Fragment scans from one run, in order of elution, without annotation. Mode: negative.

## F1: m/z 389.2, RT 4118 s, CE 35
m/z | 371.2 | 343.1 | 372.3 | 331.1 | 353.2 | 361.2 | 291.2 | 261.2 | 357.3 | 186.8
RelativeIntensity | 100.00 | 41.43 | 19.68 | 18.74 | 14.45 | 14.07 | 14.00 | 12.02 | 11.67 | 10.91

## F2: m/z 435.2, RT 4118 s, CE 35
m/z | 417.1 | 400.2 | 286.9 | 305.0 | 391.2 | 335.6 | 379.5 | 389.0 | 367.0 | 312.4
RelativeIntensity | 100.00 | 58.06 | 27.61 | 24.77 | 23.49 | 22.27 | 21.00 | 18.47 | 15.38 | 14.59

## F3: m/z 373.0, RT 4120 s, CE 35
m/z | 357.1 | 355.3 | 327.1 | 354.2 | 337.2
RelativeIntensity | 100.00 | 13.15 | 4.57 | 3.42 | 2.23

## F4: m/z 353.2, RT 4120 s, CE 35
m/z | 335.3 | 337.3 | 259.2 | 309.2 | 317.1 | 321.4 | 297.3 | 283.0 | 310.9 | 285.2
RelativeIntensity | 100.00 | 12.54 | 7.50 | 6.32 | 4.30 | 2.93 | 2.61 | 2.46 | 2.24 | 2.09

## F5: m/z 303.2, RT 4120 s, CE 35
m/z | 285.2 | 287.3
RelativeIntensity | 100.00 | 3.24

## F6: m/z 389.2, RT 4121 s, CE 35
m/z | 371.3 | 343.2 | 353.3 | 275.4 | 243.2 | 247.2 | 380.0 | 186.9 | 372.1 | 144.7
RelativeIntensity | 100.00 | 37.23 | 21.59 | 10.73 | 7.20 | 6.35 | 6.14 | 5.92 | 5.66 | 5.12

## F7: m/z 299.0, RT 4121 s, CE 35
m/z | 283.0 | 281.2 | 255.3 | 209.0 | 280.6 | 237.1 | 263.1 | 254.2 | 271.2
RelativeIntensity | 100.00 | 13.50 | 6.58 | 6.16 | 5.76 | 2.99 | 2.89 | 2.84 | 2.48

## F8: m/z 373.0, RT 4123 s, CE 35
m/z | 357.2 | 355.3 | 354.4 | 337.3 | 327.3
RelativeIntensity | 100.00 | 15.60 | 7.28 | 5.11 | 5.04

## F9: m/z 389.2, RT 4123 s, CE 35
m/z | 371.3 | 289.2 | 343.0 | 353.4 | 372.3 | 247.2 | 361.3 | 339.3 | 315.2 | 374.0
RelativeIntensity | 100.00 | 17.00 | 15.20 | 14.65 | 10.91 | 10.27 | 8.72 | 7.91 | 7.89 | 6.22

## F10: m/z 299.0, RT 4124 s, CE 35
m/z | 283.0 | 281.0 | 255.2 | 263.5 | 237.3 | 209.2 | 284.1 | 253.1
RelativeIntensity | 100.00 | 23.33 | 8.66 | 3.42 | 3.16 | 2.84 | 2.20 | 2.02

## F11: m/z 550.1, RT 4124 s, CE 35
m/z | 219.8 | 514.2 | 454.3 | 521.5 | 503.9 | 202.0 | 482.1 | 519.2 | 531.2 | 458.4
RelativeIntensity | 100.00 | 92.92 | 88.82 | 36.91 | 29.86 | 27.25 | 23.52 | 19.14 | 17.80 | 13.34

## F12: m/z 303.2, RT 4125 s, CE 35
m/z | 285.2 | 287.1 | 223.3
RelativeIntensity | 100.00 | 3.81 | 2.34

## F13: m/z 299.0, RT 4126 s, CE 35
m/z | 283.0 | 281.1 | 255.3 | 209.0 | 237.2 | 254.6 | 253.3 | 263.0 | 284.2
RelativeIntensity | 100.00 | 20.86 | 9.88 | 4.43 | 4.16 | 3.55 | 2.29 | 2.22 | 2.07

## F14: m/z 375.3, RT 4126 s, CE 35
m/z | 359.1 | 357.3 | 329.1 | 341.3 | 343.3 | 339.1 | 310.9 | 299.5 | 355.1 | 290.9
RelativeIntensity | 100.00 | 42.80 | 10.10 | 9.83 | 6.41 | 6.06 | 3.39 | 3.13 | 2.96 | 2.89

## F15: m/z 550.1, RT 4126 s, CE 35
m/z | 454.3 | 219.9 | 514.2 | 532.5 | 531.7 | 384.7 | 309.1 | 476.0 | 460.2 | 533.4
RelativeIntensity | 100.00 | 60.69 | 37.30 | 20.41 | 15.43 | 14.69 | 8.94 | 8.10 | 6.38 | 4.95

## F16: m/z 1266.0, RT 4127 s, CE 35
m/z | 1106.3 | 1020.1
RelativeIntensity | 100.00 | 29.96

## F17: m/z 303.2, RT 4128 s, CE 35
m/z | 285.3
RelativeIntensity | 100.00

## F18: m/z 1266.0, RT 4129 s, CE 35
m/z | 1106.1 | 1215.4 | 1005.6
RelativeIntensity | 100.00 | 13.12 | 3.82

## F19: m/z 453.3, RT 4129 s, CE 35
m/z | 407.5 | 416.4 | 435.1 | 406.8 | 409.3 | 390.1 | 435.9 | 410.2 | 433.1 | 201.0
RelativeIntensity | 100.00 | 31.42 | 27.37 | 24.96 | 18.77 | 13.50 | 11.08 | 10.27 | 8.84 | 8.50

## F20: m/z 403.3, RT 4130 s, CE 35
m/z | 385.2 | 357.2 | 339.3 | 386.1 | 233.0 | 213.2 | 163.0 | 358.4 | 261.4 | 372.7
RelativeIntensity | 100.00 | 49.88 | 25.42 | 17.72 | 15.12 | 7.56 | 7.07 | 6.68 | 6.58 | 6.30

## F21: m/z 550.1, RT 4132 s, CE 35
m/z | 454.2 | 219.9 | 513.9 | 532.1 | 503.5 | 540.5 | 512.2 | 506.2 | 531.2 | 411.4
RelativeIntensity | 100.00 | 47.34 | 28.47 | 24.43 | 14.40 | 11.10 | 9.90 | 9.32 | 8.14 | 7.60

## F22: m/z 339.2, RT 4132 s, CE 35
m/z | 321.3 | 323.3 | 295.1 | 303.2 | 271.3 | 243.6 | 183.0 | 311.2 | 196.9 | 267.0
RelativeIntensity | 100.00 | 14.14 | 11.41 | 6.20 | 4.30 | 4.29 | 3.77 | 3.77 | 2.92 | 2.72

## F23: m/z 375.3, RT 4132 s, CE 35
m/z | 359.1 | 357.3 | 339.3 | 331.2 | 358.0 | 343.2 | 313.3 | 335.0 | 239.0 | 330.3
RelativeIntensity | 100.00 | 77.05 | 42.85 | 17.08 | 9.75 | 9.39 | 6.84 | 3.75 | 3.30 | 3.27

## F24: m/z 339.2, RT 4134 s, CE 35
m/z | 321.2 | 323.3 | 182.9 | 322.2 | 303.3 | 294.3 | 170.1 | 295.1 | 198.3
RelativeIntensity | 100.00 | 12.65 | 8.62 | 6.05 | 4.91 | 2.41 | 2.13 | 2.10 | 2.03

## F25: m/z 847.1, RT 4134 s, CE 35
m/z | 846.9 | 828.9 | 800.9 | 750.0 | 779.4 | 515.9 | 829.5 | 514.2 | 773.0 | 810.4
RelativeIntensity | 100.00 | 65.82 | 58.20 | 41.50 | 35.28 | 31.30 | 25.34 | 23.29 | 17.02 | 12.94

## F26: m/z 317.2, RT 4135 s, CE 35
m/z | 299.3 | 273.1 | 255.1 | 270.9 | 301.5 | 280.9
RelativeIntensity | 100.00 | 3.10 | 2.86 | 2.20 | 2.14 | 2.00

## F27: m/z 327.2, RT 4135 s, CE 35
m/z | 309.3 | 265.2 | 283.1 | 311.3 | 281.2 | 249.2 | 310.3 | 284.5 | 170.9 | 267.2
RelativeIntensity | 100.00 | 22.83 | 14.42 | 8.14 | 7.93 | 7.85 | 7.81 | 5.36 | 4.75 | 4.56

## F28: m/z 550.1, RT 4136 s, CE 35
m/z | 456.2 | 516.2 | 221.7 | 455.1 | 515.4 | 514.4 | 219.9 | 454.4 | 533.6 | 506.1
RelativeIntensity | 100.00 | 59.86 | 47.66 | 21.06 | 20.89 | 20.87 | 20.02 | 18.62 | 18.55 | 18.41

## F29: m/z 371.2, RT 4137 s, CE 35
m/z | 353.3 | 355.5 | 335.3 | 325.3 | 297.3 | 337.1 | 327.2 | 336.1 | 217.2 | 301.3
RelativeIntensity | 100.00 | 7.59 | 6.41 | 3.25 | 3.16 | 3.02 | 2.72 | 2.66 | 2.62 | 2.17

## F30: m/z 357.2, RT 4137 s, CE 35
m/z | 339.3 | 341.2 | 311.3 | 323.3 | 285.2 | 297.3 | 269.5 | 321.1 | 313.1 | 271.1
RelativeIntensity | 100.00 | 19.85 | 6.39 | 6.25 | 4.64 | 4.06 | 3.48 | 3.32 | 3.30 | 2.84

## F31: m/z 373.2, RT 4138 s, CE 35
m/z | 357.2 | 355.3 | 327.3 | 337.3 | 356.5 | 329.0 | 245.2 | 333.9 | 273.3 | 289.2
RelativeIntensity | 100.00 | 70.90 | 18.84 | 11.47 | 9.25 | 4.25 | 3.52 | 2.62 | 2.48 | 2.32

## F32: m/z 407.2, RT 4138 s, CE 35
m/z | 389.3 | 310.9 | 388.7 | 293.0 | 343.3 | 312.1 | 335.2 | 370.6 | 372.0 | 363.1
RelativeIntensity | 100.00 | 93.70 | 20.69 | 20.43 | 17.38 | 12.92 | 6.27 | 6.26 | 6.26 | 5.51

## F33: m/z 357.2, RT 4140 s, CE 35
m/z | 339.2 | 341.3 | 323.2 | 311.3 | 340.1 | 297.3 | 299.3 | 257.3 | 285.4 | 295.2
RelativeIntensity | 100.00 | 11.53 | 9.85 | 7.27 | 3.69 | 3.65 | 3.42 | 3.28 | 3.27 | 2.54

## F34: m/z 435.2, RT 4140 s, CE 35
m/z | 417.1 | 388.9 | 391.4 | 421.0 | 400.3 | 259.2 | 371.0 | 399.3 | 335.3 | 418.1
RelativeIntensity | 100.00 | 85.11 | 64.65 | 63.13 | 47.75 | 44.56 | 40.28 | 39.55 | 38.50 | 33.35

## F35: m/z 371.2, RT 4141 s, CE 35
m/z | 353.2 | 327.2 | 335.2 | 355.3 | 215.1 | 325.1 | 343.1 | 329.1
RelativeIntensity | 100.00 | 6.82 | 6.73 | 5.51 | 3.67 | 3.66 | 3.50 | 3.12

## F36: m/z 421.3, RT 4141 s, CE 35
m/z | 357.5 | 403.3 | 375.1 | 385.0 | 325.4 | 339.5 | 377.9 | 361.4 | 223.3 | 377.0
RelativeIntensity | 100.00 | 69.29 | 51.81 | 50.34 | 48.36 | 40.19 | 36.77 | 32.32 | 24.66 | 20.72

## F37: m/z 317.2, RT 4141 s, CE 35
m/z | 299.3 | 273.0 | 193.2 | 271.0
RelativeIntensity | 100.00 | 3.53 | 2.13 | 2.04

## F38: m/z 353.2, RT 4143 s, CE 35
m/z | 335.3 | 337.4 | 259.3 | 309.3 | 283.1 | 317.2 | 269.2 | 285.2 | 241.1 | 325.3
RelativeIntensity | 100.00 | 18.33 | 7.54 | 6.74 | 3.55 | 3.22 | 2.87 | 2.85 | 2.39 | 2.27

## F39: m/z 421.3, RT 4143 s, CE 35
m/z | 403.2 | 357.2 | 399.5 | 385.2 | 375.1 | 339.2 | 377.0 | 265.3 | 363.3 | 394.0
RelativeIntensity | 100.00 | 96.92 | 43.31 | 40.99 | 38.26 | 30.47 | 30.47 | 26.98 | 24.54 | 22.68

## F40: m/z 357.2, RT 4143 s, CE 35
m/z | 339.3 | 341.2 | 323.2 | 311.3 | 313.2 | 285.4 | 321.5 | 201.2 | 184.9 | 299.4
RelativeIntensity | 100.00 | 24.82 | 12.96 | 10.88 | 8.46 | 6.51 | 4.35 | 3.01 | 2.98 | 2.90

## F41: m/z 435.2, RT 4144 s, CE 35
m/z | 400.2 | 417.4 | 305.0 | 399.2 | 357.1 | 390.6 | 371.3 | 376.9 | 321.3 | 345.1
RelativeIntensity | 100.00 | 81.88 | 64.06 | 44.34 | 33.96 | 32.67 | 31.79 | 28.03 | 18.64 | 18.10

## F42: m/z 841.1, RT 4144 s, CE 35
m/z | 708.6 | 510.3 | 813.5 | 711.2 | 777.4 | 238.8 | 749.4 | 794.6 | 743.3 | 824.6
RelativeIntensity | 100.00 | 62.74 | 62.50 | 56.25 | 50.20 | 49.29 | 46.58 | 40.09 | 36.08 | 28.96

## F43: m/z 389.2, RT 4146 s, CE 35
m/z | 371.2 | 275.5 | 293.0 | 343.0 | 353.3 | 370.6 | 247.1 | 289.3 | 345.2 | 347.1
RelativeIntensity | 100.00 | 33.11 | 32.30 | 29.25 | 28.08 | 20.51 | 20.14 | 16.92 | 15.53 | 13.59

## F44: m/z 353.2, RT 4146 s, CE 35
m/z | 335.3 | 337.4 | 317.2 | 259.4 | 309.2 | 311.3 | 258.8
RelativeIntensity | 100.00 | 12.66 | 6.85 | 5.32 | 3.03 | 2.54 | 2.06

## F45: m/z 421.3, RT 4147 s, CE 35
m/z | 357.3 | 325.3 | 374.9 | 403.4 | 339.2 | 378.6 | 385.3 | 321.3 | 376.6 | 361.5
RelativeIntensity | 100.00 | 61.43 | 34.77 | 25.78 | 20.69 | 20.56 | 19.58 | 13.85 | 13.31 | 8.45

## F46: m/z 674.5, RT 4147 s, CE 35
m/z | 656.0 | 606.3 | 628.1 | 553.1 | 619.5 | 450.4 | 659.2 | 415.0 | 562.0 | 401.4
RelativeIntensity | 100.00 | 90.62 | 87.30 | 34.18 | 33.74 | 26.76 | 23.05 | 22.88 | 22.38 | 21.03

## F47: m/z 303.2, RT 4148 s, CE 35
m/z | 285.2 | 287.2
RelativeIntensity | 100.00 | 3.44

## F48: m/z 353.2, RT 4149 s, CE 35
m/z | 335.3 | 337.2 | 259.3 | 317.3 | 309.1 | 257.0 | 318.1
RelativeIntensity | 100.00 | 12.41 | 9.77 | 5.37 | 5.30 | 3.78 | 2.11

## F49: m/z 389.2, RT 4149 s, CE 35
m/z | 371.3 | 343.4 | 345.4 | 329.3 | 353.3 | 275.4 | 373.6 | 354.5 | 259.3 | 293.2
RelativeIntensity | 100.00 | 29.88 | 26.34 | 20.95 | 15.10 | 15.05 | 12.37 | 11.41 | 10.75 | 9.20

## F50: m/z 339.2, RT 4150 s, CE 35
m/z | 321.2 | 323.3 | 295.3 | 322.0 | 293.1 | 311.2 | 303.2 | 294.1 | 182.8 | 271.0
RelativeIntensity | 100.00 | 14.05 | 6.35 | 5.13 | 3.27 | 2.93 | 2.68 | 2.63 | 2.37 | 2.15

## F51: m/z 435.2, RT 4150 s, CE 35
m/z | 417.1 | 389.0 | 305.0 | 371.3 | 390.9 | 400.1 | 321.1 | 390.0 | 339.4 | 399.3
RelativeIntensity | 100.00 | 62.70 | 37.65 | 37.01 | 34.96 | 28.39 | 28.34 | 27.08 | 17.81 | 15.05

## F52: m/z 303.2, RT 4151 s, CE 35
m/z | 285.2 | 287.2
RelativeIntensity | 100.00 | 3.56

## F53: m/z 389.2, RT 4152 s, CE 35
m/z | 371.2 | 343.3 | 373.4 | 372.2 | 261.1 | 339.5 | 157.0 | 329.3 | 327.3 | 289.3
RelativeIntensity | 100.00 | 39.16 | 15.48 | 13.18 | 10.83 | 10.66 | 10.45 | 10.03 | 9.45 | 8.94

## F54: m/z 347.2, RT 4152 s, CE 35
m/z | 329.3 | 311.2 | 285.3 | 269.2 | 328.0 | 287.4 | 301.1 | 295.3 | 235.4 | 223.1
RelativeIntensity | 100.00 | 18.48 | 14.94 | 7.86 | 4.37 | 2.56 | 2.35 | 2.13 | 2.10 | 2.09

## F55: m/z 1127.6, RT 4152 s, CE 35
m/z | 1083.2 | 1111.1 | 1109.8 | 1096.5 | 934.4
RelativeIntensity | 100.00 | 66.94 | 58.54 | 44.29 | 23.65

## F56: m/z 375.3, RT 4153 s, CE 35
m/z | 357.3 | 359.0 | 339.2 | 329.3 | 331.2 | 343.3 | 313.1 | 341.4 | 355.9 | 296.3
RelativeIntensity | 100.00 | 32.86 | 11.58 | 10.96 | 7.92 | 6.92 | 6.06 | 5.82 | 5.45 | 4.41

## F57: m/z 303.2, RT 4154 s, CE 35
m/z | 285.2 | 287.3
RelativeIntensity | 100.00 | 2.40

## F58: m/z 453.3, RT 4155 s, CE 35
m/z | 407.3 | 435.2 | 409.2 | 417.4 | 426.3 | 284.4 | 339.2 | 365.6 | 439.3 | 436.1
RelativeIntensity | 100.00 | 49.32 | 14.87 | 9.75 | 5.36 | 5.31 | 4.89 | 4.32 | 4.30 | 3.81

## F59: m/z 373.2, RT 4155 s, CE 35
m/z | 355.3 | 357.2 | 327.3 | 337.2 | 301.4 | 329.0 | 231.3 | 217.2 | 341.4 | 339.3
RelativeIntensity | 100.00 | 52.59 | 19.51 | 5.93 | 5.62 | 5.20 | 5.13 | 4.90 | 4.42 | 3.52

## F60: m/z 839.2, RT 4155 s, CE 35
m/z | 815.5 | 820.4 | 731.4 | 829.6 | 436.2 | 821.1 | 343.4 | 752.3 | 838.8 | 774.9
RelativeIntensity | 100.00 | 39.87 | 25.85 | 14.93 | 14.86 | 14.22 | 9.07 | 8.44 | 8.11 | 6.96

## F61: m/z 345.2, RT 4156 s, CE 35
m/z | 327.3 | 309.2 | 283.3 | 300.9 | 299.1 | 249.1 | 311.2 | 295.5 | 265.4
RelativeIntensity | 100.00 | 26.78 | 15.14 | 13.98 | 7.69 | 4.21 | 3.81 | 2.29 | 2.26

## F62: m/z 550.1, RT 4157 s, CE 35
m/z | 454.3 | 514.2 | 219.9 | 393.2 | 532.0 | 201.8 | 504.1 | 505.2 | 421.7 | 403.2
RelativeIntensity | 100.00 | 92.53 | 78.66 | 22.80 | 19.12 | 17.90 | 16.28 | 14.17 | 11.30 | 10.57

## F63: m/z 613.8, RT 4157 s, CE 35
m/z | 578.4 | 595.2 | 567.0 | 596.2 | 526.7 | 567.9 | 327.0 | 517.3 | 577.0 | 539.8
RelativeIntensity | 100.00 | 51.37 | 48.51 | 42.60 | 22.25 | 21.96 | 16.38 | 15.94 | 14.07 | 14.06

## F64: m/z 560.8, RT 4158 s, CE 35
m/z | 514.2 | 541.9 | 542.8 | 524.1 | 464.1 | 552.3 | 531.4 | 446.4 | 515.3 | 525.2
RelativeIntensity | 100.00 | 47.05 | 35.03 | 27.54 | 22.57 | 19.31 | 14.84 | 13.21 | 12.54 | 11.82

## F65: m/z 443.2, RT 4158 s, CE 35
m/z | 397.3 | 425.2 | 411.8 | 407.3 | 408.3 | 400.1 | 353.4 | 399.2 | 406.3 | 414.3
RelativeIntensity | 100.00 | 79.88 | 64.31 | 56.15 | 52.78 | 51.71 | 50.44 | 46.14 | 44.78 | 36.55

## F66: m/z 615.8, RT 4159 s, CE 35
m/z | 569.7 | 571.3 | 555.1 | 366.6 | 505.3 | 592.3 | 598.3 | 274.9 | 615.7 | 597.5
RelativeIntensity | 100.00 | 78.52 | 75.29 | 56.84 | 55.66 | 53.66 | 43.33 | 34.67 | 33.59 | 29.83

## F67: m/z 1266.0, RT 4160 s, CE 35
m/z | 1106.2 | 1235.3 | 1257.6 | 1247.8
RelativeIntensity | 100.00 | 93.95 | 21.36 | 7.07

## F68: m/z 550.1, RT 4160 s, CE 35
m/z | 454.3 | 219.9 | 514.2 | 531.9 | 504.1 | 460.1 | 273.9 | 540.7 | 478.0 | 201.8
RelativeIntensity | 100.00 | 33.33 | 22.83 | 13.02 | 12.33 | 7.28 | 6.89 | 6.77 | 6.31 | 5.99

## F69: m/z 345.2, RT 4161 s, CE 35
m/z | 327.2 | 309.3 | 285.1 | 280.9 | 301.2 | 277.1 | 303.1 | 311.4 | 283.4 | 330.3
RelativeIntensity | 100.00 | 19.32 | 8.18 | 6.52 | 6.15 | 5.08 | 4.21 | 3.94 | 3.36 | 2.61

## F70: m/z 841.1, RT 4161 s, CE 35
m/z | 798.8 | 775.8 | 795.3 | 686.8 | 823.3 | 756.3 | 778.7 | 804.7 | 555.3 | 817.6
RelativeIntensity | 100.00 | 79.79 | 63.23 | 54.30 | 46.88 | 34.59 | 34.35 | 30.59 | 27.64 | 25.37

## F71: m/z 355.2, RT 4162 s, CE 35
m/z | 337.3 | 336.5 | 339.2 | 311.2 | 261.0 | 259.3 | 309.0 | 287.1 | 297.1 | 218.8
RelativeIntensity | 100.00 | 19.58 | 15.56 | 12.38 | 9.43 | 8.29 | 7.99 | 5.04 | 4.36 | 4.33

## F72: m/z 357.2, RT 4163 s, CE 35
m/z | 339.3 | 341.4 | 311.2 | 323.4 | 295.2 | 299.3 | 285.3 | 301.0 | 321.2 | 340.1
RelativeIntensity | 100.00 | 15.89 | 12.12 | 9.34 | 3.98 | 3.89 | 3.55 | 2.99 | 2.63 | 2.43

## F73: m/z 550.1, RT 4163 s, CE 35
m/z | 219.9 | 454.3 | 514.1 | 504.0 | 532.1 | 201.8 | 510.9 | 531.0 | 434.2 | 442.0
RelativeIntensity | 100.00 | 99.90 | 89.01 | 38.96 | 24.06 | 17.69 | 17.25 | 16.32 | 13.68 | 12.25

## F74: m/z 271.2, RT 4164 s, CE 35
m/z | 225.2 | 253.1 | 227.1 | 255.2 | 235.2 | 209.0 | 211.3 | 251.4 | 210.7 | 93.0
RelativeIntensity | 100.00 | 99.71 | 69.34 | 44.75 | 16.91 | 13.49 | 11.22 | 4.93 | 3.87 | 3.71

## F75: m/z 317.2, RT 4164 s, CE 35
m/z | 299.3 | 271.0 | 273.1 | 301.3 | 300.0 | 283.3 | 255.0
RelativeIntensity | 100.00 | 3.67 | 3.57 | 2.83 | 2.37 | 2.31 | 2.04

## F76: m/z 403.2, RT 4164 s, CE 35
m/z | 385.2 | 357.1 | 394.1 | 309.3 | 367.2 | 247.0 | 307.0 | 339.5 | 387.5 | 308.1
RelativeIntensity | 100.00 | 55.96 | 23.34 | 18.43 | 13.96 | 13.24 | 12.14 | 11.61 | 7.98 | 6.24

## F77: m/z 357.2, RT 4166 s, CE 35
m/z | 339.3 | 341.2 | 323.3 | 313.2 | 295.4 | 285.2 | 311.0 | 245.2 | 263.3
RelativeIntensity | 100.00 | 15.99 | 5.66 | 4.66 | 3.58 | 3.29 | 3.05 | 2.14 | 2.10

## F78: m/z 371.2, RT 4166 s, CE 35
m/z | 353.2 | 327.2 | 325.3 | 355.3 | 170.8 | 335.2 | 241.1 | 287.3 | 277.3 | 297.1
RelativeIntensity | 100.00 | 9.03 | 5.43 | 4.58 | 4.51 | 4.12 | 2.66 | 2.53 | 2.45 | 2.33

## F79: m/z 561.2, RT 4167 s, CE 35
m/z | 515.2 | 543.2 | 480.0 | 544.0 | 514.0 | 369.3 | 493.1 | 273.9 | 515.9 | 262.2
RelativeIntensity | 100.00 | 56.98 | 38.09 | 35.82 | 35.60 | 26.39 | 24.58 | 24.21 | 18.01 | 17.46

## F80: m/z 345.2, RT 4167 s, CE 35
m/z | 327.3 | 309.3 | 301.1 | 283.4 | 265.1 | 317.1 | 299.3 | 281.0 | 311.2 | 285.5
RelativeIntensity | 100.00 | 21.66 | 11.68 | 10.27 | 8.22 | 7.24 | 5.62 | 5.01 | 4.80 | 4.50

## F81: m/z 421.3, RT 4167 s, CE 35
m/z | 357.2 | 403.2 | 375.1 | 339.2 | 325.4 | 385.2 | 377.0 | 405.0 | 361.4 | 229.0
RelativeIntensity | 100.00 | 86.43 | 43.07 | 41.28 | 38.96 | 38.75 | 28.98 | 13.56 | 12.51 | 11.47

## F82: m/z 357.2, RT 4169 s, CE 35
m/z | 339.3 | 341.3 | 311.1 | 323.2 | 313.2 | 200.9 | 229.2 | 340.6 | 321.3 | 295.3
RelativeIntensity | 100.00 | 15.91 | 9.02 | 7.64 | 5.53 | 3.25 | 3.17 | 2.64 | 2.38 | 2.20

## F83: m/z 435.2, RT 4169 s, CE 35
m/z | 399.1 | 417.0 | 419.3 | 388.6 | 389.3 | 339.5 | 335.4 | 353.4 | 325.8 | 391.3
RelativeIntensity | 100.00 | 86.33 | 48.44 | 41.48 | 33.25 | 29.59 | 28.05 | 25.17 | 24.37 | 22.47

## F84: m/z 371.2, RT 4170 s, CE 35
m/z | 353.2 | 335.3 | 355.2 | 325.2 | 301.1 | 277.3 | 339.4 | 337.3 | 317.3 | 309.6
RelativeIntensity | 100.00 | 10.77 | 6.05 | 5.75 | 4.56 | 4.35 | 3.57 | 3.48 | 3.16 | 2.96

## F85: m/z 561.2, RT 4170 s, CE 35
m/z | 515.0 | 517.1 | 543.2 | 551.6 | 474.8 | 447.5 | 542.3 | 394.3 | 361.5 | 288.2
RelativeIntensity | 100.00 | 89.50 | 77.00 | 63.82 | 58.89 | 45.26 | 38.70 | 36.67 | 25.63 | 23.97

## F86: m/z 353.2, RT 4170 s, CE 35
m/z | 335.2 | 337.3 | 259.2 | 317.2 | 336.1 | 309.2 | 257.3 | 277.2 | 318.1 | 307.0
RelativeIntensity | 100.00 | 16.56 | 7.69 | 5.53 | 4.44 | 4.10 | 3.11 | 2.85 | 2.59 | 2.51

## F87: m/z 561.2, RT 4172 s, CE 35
m/z | 515.3 | 514.5 | 543.1 | 465.4 | 404.2 | 509.4 | 475.2 | 548.3 | 516.2 | 501.3
RelativeIntensity | 100.00 | 39.28 | 32.91 | 22.25 | 19.58 | 15.97 | 13.88 | 13.55 | 11.74 | 9.53

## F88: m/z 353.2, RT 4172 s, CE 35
m/z | 335.3 | 337.4 | 317.2 | 259.1 | 309.3 | 185.0 | 325.4 | 255.4 | 338.3 | 240.6
RelativeIntensity | 100.00 | 19.19 | 9.96 | 6.12 | 4.84 | 3.63 | 2.91 | 2.71 | 2.34 | 2.28

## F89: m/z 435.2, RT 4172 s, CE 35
m/z | 335.4 | 389.1 | 400.1 | 416.8 | 418.0 | 305.0 | 353.5 | 339.4 | 371.2 | 223.3
RelativeIntensity | 100.00 | 96.34 | 95.85 | 66.55 | 63.96 | 41.26 | 37.67 | 33.45 | 31.86 | 21.75

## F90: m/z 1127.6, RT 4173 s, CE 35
m/z | 1091.5 | 1128.0 | 1034.8 | 1081.3 | 1109.8
RelativeIntensity | 100.00 | 71.73 | 66.46 | 41.99 | 38.06

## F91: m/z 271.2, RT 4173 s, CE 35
m/z | 253.1 | 225.3 | 227.2 | 255.3 | 235.2 | 243.3 | 211.1 | 93.0 | 209.2 | 223.2
RelativeIntensity | 100.00 | 83.59 | 79.15 | 33.91 | 11.19 | 10.26 | 8.94 | 7.13 | 5.78 | 5.01

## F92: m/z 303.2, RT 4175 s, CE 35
m/z | 285.2 | 287.2
RelativeIntensity | 100.00 | 4.49

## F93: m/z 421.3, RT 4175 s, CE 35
m/z | 357.4 | 404.0 | 375.0 | 402.9 | 325.4 | 341.5 | 363.2 | 359.3 | 392.0 | 339.4
RelativeIntensity | 100.00 | 67.09 | 59.86 | 49.95 | 37.30 | 28.25 | 23.86 | 21.94 | 20.72 | 20.42

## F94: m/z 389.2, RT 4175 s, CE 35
m/z | 371.2 | 343.2 | 372.2 | 345.2 | 353.4 | 373.3 | 339.3 | 271.4 | 357.2 | 303.2
RelativeIntensity | 100.00 | 29.17 | 13.07 | 12.81 | 12.76 | 12.19 | 9.63 | 8.33 | 6.94 | 6.25

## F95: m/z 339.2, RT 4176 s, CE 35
m/z | 321.3 | 295.1 | 323.3 | 303.1 | 275.4 | 271.5 | 225.0
RelativeIntensity | 100.00 | 12.23 | 12.23 | 9.51 | 2.31 | 2.30 | 2.00

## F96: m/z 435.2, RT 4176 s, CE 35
m/z | 417.1 | 388.9 | 390.6 | 400.1 | 335.3 | 389.5 | 267.2 | 371.2 | 391.2 | 353.1
RelativeIntensity | 100.00 | 78.42 | 71.63 | 62.06 | 41.82 | 37.77 | 30.35 | 27.73 | 25.15 | 21.29

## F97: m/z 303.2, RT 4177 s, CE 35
m/z | 285.2 | 287.3
RelativeIntensity | 100.00 | 2.55

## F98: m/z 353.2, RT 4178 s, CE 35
m/z | 335.3 | 337.1 | 259.4 | 309.2 | 317.1 | 307.2
RelativeIntensity | 100.00 | 20.84 | 10.44 | 5.12 | 4.38 | 3.19

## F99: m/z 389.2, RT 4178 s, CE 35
m/z | 371.4 | 343.1 | 353.4 | 233.2 | 345.3 | 327.5 | 284.8 | 201.2 | 360.2 | 321.3
RelativeIntensity | 100.00 | 26.03 | 25.10 | 21.04 | 15.31 | 14.12 | 10.87 | 10.68 | 10.24 | 10.06

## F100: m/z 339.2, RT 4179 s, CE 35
m/z | 321.2 | 323.3 | 183.0 | 295.4 | 253.2
RelativeIntensity | 100.00 | 12.88 | 4.75 | 3.57 | 2.05

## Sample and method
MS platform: LTQ-FT (Thermo Fisher Scientific)
Sample: a blank or control run
Project: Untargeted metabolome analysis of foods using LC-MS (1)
